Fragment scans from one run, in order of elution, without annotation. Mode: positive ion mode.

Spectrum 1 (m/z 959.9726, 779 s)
++++ (> 60 %): 226.950 | +++ (25–60 %): 158.970; 195.238; 198.979; 243.931; 265.968; 362.905; 430.920; 474.939; 533.193; 536.885; 540.877; 577.110; 812.824 | ++ (5–25 %): 145.960; 189.981; 202.929; 258.172; 268.947; 270.994; 320.253; 352.889; 372.926; 401.947; 425.370; 453.249; 469.931; 523.062; 550.739; 595.893; 621.768; 647.341; 768.254; 823.684; 869.604; 912.977

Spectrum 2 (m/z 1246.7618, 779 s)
++++ (> 60 %): 226.952; 634.871 | +++ (25–60 %): 362.924; 430.904; 566.890; 566.925; 702.848 | ++ (5–25 %): 158.964; 218.934; 243.946; 252.963; 259.090; 265.963; 294.949; 345.197; 362.811; 363.926; 369.185; 372.965; 375.251; 431.917; 460.917; 486.270; 488.872; 498.910; 511.307; 549.936; 559.903; 572.001; 593.893; 635.857; 707.261; 734.070; 993.093; 1053.811; 1110.790

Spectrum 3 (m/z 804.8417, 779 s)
++++ (> 60 %): 158.965; 226.953 | +++ (25–60 %): 94.978; 129.985; 132.867; 187.068; 227.957; 265.955; 294.934; 311.119; 346.985; 357.150; 360.392; 362.927; 396.197; 396.855; 421.234; 426.204; 430.929; 433.884; 453.143; 455.128; 469.951; 566.900; 617.408; 665.562; 666.567; 737.456; 749.193; 783.867; 784.185; 794.053; 800.561; 801.490; 801.559 | ++ (5–25 %): 406.962

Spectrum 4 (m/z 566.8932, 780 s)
++++ (> 60 %): 158.964; 282.279 | +++ (25–60 %): 226.949; 310.315 | ++ (5–25 %): 129.992; 159.967; 161.122; 179.052; 192.823; 195.171; 207.107; 227.021; 228.965; 277.212; 281.139; 282.018; 283.286; 284.278; 286.289; 300.342; 309.315; 309.327; 309.337; 310.189; 311.308; 327.310; 327.362; 328.144; 370.697; 431.297; 492.465; 494.534; 502.872; 563.399; 564.386; 564.609

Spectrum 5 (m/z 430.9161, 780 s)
++++ (> 60 %): 158.966 | +++ (25–60 %): 139.002; 156.981; 184.893; 226.957; 242.966; 311.297; 343.148 | ++ (5–25 %): 142.178; 227.957; 258.213; 332.260; 429.320

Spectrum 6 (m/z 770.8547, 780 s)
++++ (> 60 %): 158.964; 226.951 | ++ (5–25 %): 128.941; 128.961; 133.059; 135.006; 159.962; 166.898; 194.946; 200.949; 227.021; 227.966; 228.960; 265.969; 267.249; 294.944; 362.930; 363.927; 421.218; 433.288; 488.868; 495.836; 503.904; 509.828; 514.950; 528.534; 629.509; 641.474; 643.528; 720.486; 730.452; 737.504; 752.187; 761.253; 767.675; 769.132

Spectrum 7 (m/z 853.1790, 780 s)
++++ (> 60 %): 226.952; 242.922; 265.964; 442.856 | +++ (25–60 %): 106.953; 129.985; 158.965; 183.225; 188.194; 195.970; 200.952; 227.957; 243.940; 252.878; 311.944; 312.293; 350.285; 371.172; 378.149; 379.908; 380.319; 380.933; 430.916; 435.698; 446.886; 447.913; 498.890; 512.284; 583.872; 606.865; 644.013; 733.537; 738.537; 815.599; 849.439; 851.604

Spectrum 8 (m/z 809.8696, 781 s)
++++ (> 60 %): 226.952; 265.964 | +++ (25–60 %): 97.928; 103.047; 129.989; 133.050; 144.848; 158.959; 182.171; 197.987; 198.959; 200.953; 252.891; 294.941; 317.906; 319.228; 322.794; 327.146; 336.949; 345.197; 362.921; 363.935; 366.900; 378.869; 430.896; 430.925; 466.828; 572.515; 631.958; 723.417; 740.968; 748.519; 764.506; 786.840; 788.863; 807.502

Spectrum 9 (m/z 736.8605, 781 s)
++++ (> 60 %): 226.949 | +++ (25–60 %): 122.924; 158.970; 362.924; 430.919 | ++ (5–25 %): 129.987; 135.006; 183.056; 197.072; 197.984; 210.983; 226.916; 229.092; 259.113; 265.966; 278.692; 285.058; 311.937; 353.927; 435.221; 437.199; 443.887; 463.197; 465.226; 477.310; 498.916; 506.310; 522.256; 587.537; 666.576; 698.233; 733.541; 733.586; 734.543; 734.564; 734.659

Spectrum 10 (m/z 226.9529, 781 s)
++++ (> 60 %): 183.093; 209.106; 210.115 | +++ (25–60 %): 116.950; 130.953; 149.969; 160.093; 181.068; 182.101; 185.108; 186.127; 195.096; 197.094; 211.026; 211.133; 212.131; 225.136 | ++ (5–25 %): 119.965; 169.103; 197.956

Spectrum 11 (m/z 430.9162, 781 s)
++++ (> 60 %): 158.965 | +++ (25–60 %): 184.886; 311.312 | ++ (5–25 %): 180.007; 226.949; 250.163; 360.177

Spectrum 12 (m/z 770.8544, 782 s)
++++ (> 60 %): 158.964; 226.952 | ++ (5–25 %): 96.021; 111.974; 140.951; 148.158; 177.148; 200.927; 201.031; 226.989; 227.952; 252.881; 265.965; 269.061; 279.896; 283.276; 283.960; 294.937; 311.298; 362.930; 366.962; 413.282; 430.916; 435.259; 487.355; 495.389; 508.144; 541.386; 549.157; 631.488; 634.872; 702.869; 707.382; 709.507; 725.398; 745.172

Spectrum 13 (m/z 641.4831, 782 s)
++++ (> 60 %): 641.478 | +++ (25–60 %): 121.014; 191.031; 226.946 | ++ (5–25 %): 137.009; 138.008; 138.987; 153.003; 158.964; 171.011; 178.095; 179.009; 184.891; 222.114; 283.263; 298.895; 301.218; 304.971; 367.672; 372.170; 373.284; 374.288; 374.319; 391.302; 392.289; 445.079; 497.255; 576.904; 578.234; 601.478; 602.490; 635.069; 638.504; 639.400; 639.571; 639.611

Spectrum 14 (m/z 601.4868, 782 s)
++++ (> 60 %): 158.964; 178.998; 180.983; 195.000; 213.010; 226.962 | +++ (25–60 %): 129.987; 164.984; 181.985; 196.976; 226.945; 252.875; 329.244 | ++ (5–25 %): 104.846; 148.003; 166.964; 179.972; 182.959; 195.993; 197.005; 198.982; 199.002; 199.997; 211.000; 212.956; 215.988; 229.005; 250.979; 281.098; 289.091; 319.064; 327.297; 419.023; 509.297; 570.417; 599.747

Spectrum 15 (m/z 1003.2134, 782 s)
++++ (> 60 %): 226.954 | +++ (25–60 %): 588.536; 770.848 | ++ (5–25 %): 108.999; 158.962; 177.158; 226.919; 242.926; 281.924; 294.942; 333.945; 362.929; 369.204; 379.927; 386.848; 400.010; 430.896; 447.916; 472.903; 496.847; 500.906; 524.875; 577.120; 587.503; 587.541; 592.792; 595.757; 634.861; 642.463; 702.848; 728.538; 773.520; 809.891; 867.534; 982.185; 999.746

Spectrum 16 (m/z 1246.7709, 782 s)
++++ (> 60 %): 226.951 | +++ (25–60 %): 158.963; 430.908; 566.870; 702.871 | ++ (5–25 %): 131.946; 132.159; 147.007; 160.900; 227.954; 243.926; 278.254; 282.948; 294.938; 305.976; 360.865; 426.273; 430.289; 437.170; 440.376; 469.929; 551.248; 559.913; 571.230; 587.532; 621.882; 629.074; 634.898; 640.835; 702.829; 703.878; 721.924; 736.526; 806.157; 1242.131; 1243.240

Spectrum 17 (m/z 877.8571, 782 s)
++++ (> 60 %): 200.955; 265.960; 469.934 | +++ (25–60 %): 129.987; 158.961; 226.950; 260.062; 268.986; 277.133; 294.937; 311.948; 331.281; 331.995; 333.938; 336.930; 363.194; 369.200; 386.797; 386.891; 397.343; 435.337; 448.908; 448.942; 470.922; 472.898; 498.912; 539.863; 566.919; 602.827; 634.888; 728.812; 741.542; 743.136; 847.549; 875.024; 875.706

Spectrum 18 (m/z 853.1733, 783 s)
++++ (> 60 %): 158.968; 226.950 | +++ (25–60 %): 211.099; 308.995; 311.926; 357.293; 437.162 | ++ (5–25 %): 171.068; 230.997; 239.963; 244.931; 294.934; 306.942; 312.916; 337.154; 379.926; 420.120; 421.908; 431.107; 443.305; 447.894; 456.850; 472.890; 498.873; 515.913; 546.451; 587.533; 605.905; 619.344; 631.283; 675.984; 736.797; 781.457; 787.382; 835.540; 849.604

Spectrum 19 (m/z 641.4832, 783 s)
++++ (> 60 %): 137.008; 158.969; 255.216; 641.476 | +++ (25–60 %): 121.014; 129.987; 136.977; 138.013; 153.006; 171.011; 178.996; 180.001; 211.090; 226.955; 244.922; 265.969; 283.257; 284.254; 301.232; 302.941; 304.982; 311.291; 329.230; 371.165; 376.178; 427.248; 509.411; 535.374; 538.408; 573.549; 577.818; 608.377; 609.379; 638.454; 638.559; 639.436

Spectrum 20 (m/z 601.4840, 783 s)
++++ (> 60 %): 178.999; 194.996 | +++ (25–60 %): 164.990; 180.983; 196.974; 213.005; 220.040; 226.954; 228.997; 362.922; 598.388 | ++ (5–25 %): 96.034; 124.985; 158.974; 171.141; 172.109; 176.917; 177.885; 183.002; 189.850; 199.000; 205.010; 210.990; 214.985; 214.994; 229.996; 247.007; 250.085; 265.976; 267.083; 281.106; 297.122; 310.168; 383.887; 537.420; 599.396

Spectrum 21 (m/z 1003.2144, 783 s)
++++ (> 60 %): 226.948 | +++ (25–60 %): 158.960; 200.958; 294.937; 430.915; 472.829; 472.905; 524.805; 585.893; 587.549; 588.543; 641.470; 759.404; 985.619; 989.772; 999.703; 1001.199; 1001.318; 1003.225 | ++ (5–25 %): 135.002; 265.972; 320.862; 326.103; 326.937; 352.905; 362.913; 383.193; 430.884; 466.205; 584.853; 589.532; 621.862; 624.844; 627.349; 634.874; 702.846

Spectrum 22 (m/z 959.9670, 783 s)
++++ (> 60 %): 226.954 | +++ (25–60 %): 135.143; 200.915; 251.087; 256.008; 265.967; 266.970; 294.932; 306.252; 327.218; 335.165; 401.945; 430.921; 443.338; 457.352; 484.714; 548.127; 555.063; 567.877; 624.322; 726.219; 793.257; 825.668 | ++ (5–25 %): 136.175; 158.963; 282.035; 400.914; 412.126; 465.209; 587.552; 588.548; 669.201; 685.137; 691.560; 856.577; 957.763

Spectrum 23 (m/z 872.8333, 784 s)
++++ (> 60 %): 226.949 | +++ (25–60 %): 128.952; 329.246; 362.919; 587.523 | ++ (5–25 %): 125.096; 146.111; 147.000; 171.172; 199.007; 227.957; 228.956; 242.938; 243.944; 265.960; 278.991; 294.924; 306.182; 330.242; 347.660; 357.267; 401.939; 420.222; 426.841; 430.899; 431.831; 431.918; 464.917; 469.921; 498.903; 537.905; 557.190; 593.797; 600.816; 702.843; 839.537

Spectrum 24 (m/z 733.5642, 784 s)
++++ (> 60 %): 226.955 | +++ (25–60 %): 109.976; 158.964; 242.923; 258.940; 261.241; 265.967; 311.309; 327.110; 329.223; 345.167; 346.226; 357.267; 362.917; 362.978; 407.195; 425.124; 453.241; 463.198; 475.317; 477.307; 478.163; 489.876; 505.344; 665.541; 689.186; 689.500; 700.313; 730.592; 730.990 | ++ (5–25 %): 170.029; 433.247; 478.324; 587.948; 658.729; 731.980

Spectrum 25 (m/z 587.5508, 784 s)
++++ (> 60 %): 587.548 | + (≤ 5 %): 158.967; 176.938; 198.962; 200.958; 226.956; 227.957; 249.908; 265.961; 289.212; 299.714; 301.813; 306.046; 314.996; 361.765; 384.324; 392.865; 419.337; 423.193; 426.997; 432.468; 452.690; 485.270; 489.823; 507.794; 522.284; 527.921; 541.951; 554.862; 574.321; 576.030; 584.487; 585.472

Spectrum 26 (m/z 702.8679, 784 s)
++++ (> 60 %): 158.965; 226.951 | ++ (5–25 %): 124.119; 129.999; 135.157; 156.993; 167.132; 180.975; 182.088; 194.182; 227.953; 271.122; 294.947; 297.105; 304.015; 355.051; 361.879; 362.918; 381.053; 430.894; 430.925; 439.328; 475.907; 494.393; 503.609; 536.249; 619.883; 632.964; 635.400; 637.378; 663.370; 670.963; 700.518; 700.576

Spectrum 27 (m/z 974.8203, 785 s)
++++ (> 60 %): 226.952; 362.929 | +++ (25–60 %): 430.918 | ++ (5–25 %): 129.985; 158.962; 159.970; 165.809; 192.077; 227.960; 265.955; 266.849; 294.939; 295.939; 320.884; 399.238; 407.203; 431.927; 437.174; 463.202; 524.884; 537.508; 553.217; 566.879; 567.867; 583.876; 604.945; 636.841; 679.891; 697.198; 699.859; 702.856; 729.521; 770.824; 772.585; 834.119; 940.581

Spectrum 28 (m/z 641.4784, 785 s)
++++ (> 60 %): 137.009; 158.960 | +++ (25–60 %): 121.005; 129.983; 155.029; 171.011; 174.932; 175.035; 177.044; 200.952; 205.075; 226.952; 231.136; 249.195; 264.970; 265.958; 283.263; 313.292; 338.921; 371.155; 371.184; 390.309; 391.305; 393.307; 407.268; 409.274; 522.170; 547.381; 572.410; 601.489; 604.911; 611.409; 638.590; 639.274; 639.345; 639.470

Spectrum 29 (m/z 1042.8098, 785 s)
++++ (> 60 %): 158.965; 226.951; 430.907 | +++ (25–60 %): 362.929; 431.925; 498.902; 566.883 | ++ (5–25 %): 116.057; 143.115; 150.894; 155.123; 159.972; 190.051; 195.004; 216.910; 230.023; 294.933; 300.970; 301.206; 312.205; 385.175; 401.923; 439.199; 444.286; 456.931; 499.900; 588.560; 610.878; 634.874; 657.233; 661.864; 687.442; 702.890; 800.826; 812.799; 826.750

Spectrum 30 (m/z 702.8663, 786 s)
++++ (> 60 %): 158.968; 226.952 | ++ (5–25 %): 95.087; 139.932; 151.102; 159.057; 159.972; 184.886; 212.077; 218.917; 226.880; 227.953; 228.959; 238.968; 265.959; 281.280; 294.942; 311.298; 362.934; 363.926; 371.164; 379.919; 391.891; 402.905; 434.884; 450.280; 473.323; 496.169; 524.310; 552.501; 615.426; 658.754; 665.910; 699.559; 701.013; 701.166

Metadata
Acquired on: impact
Run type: blank
Project: Psychotria Plant Extracts
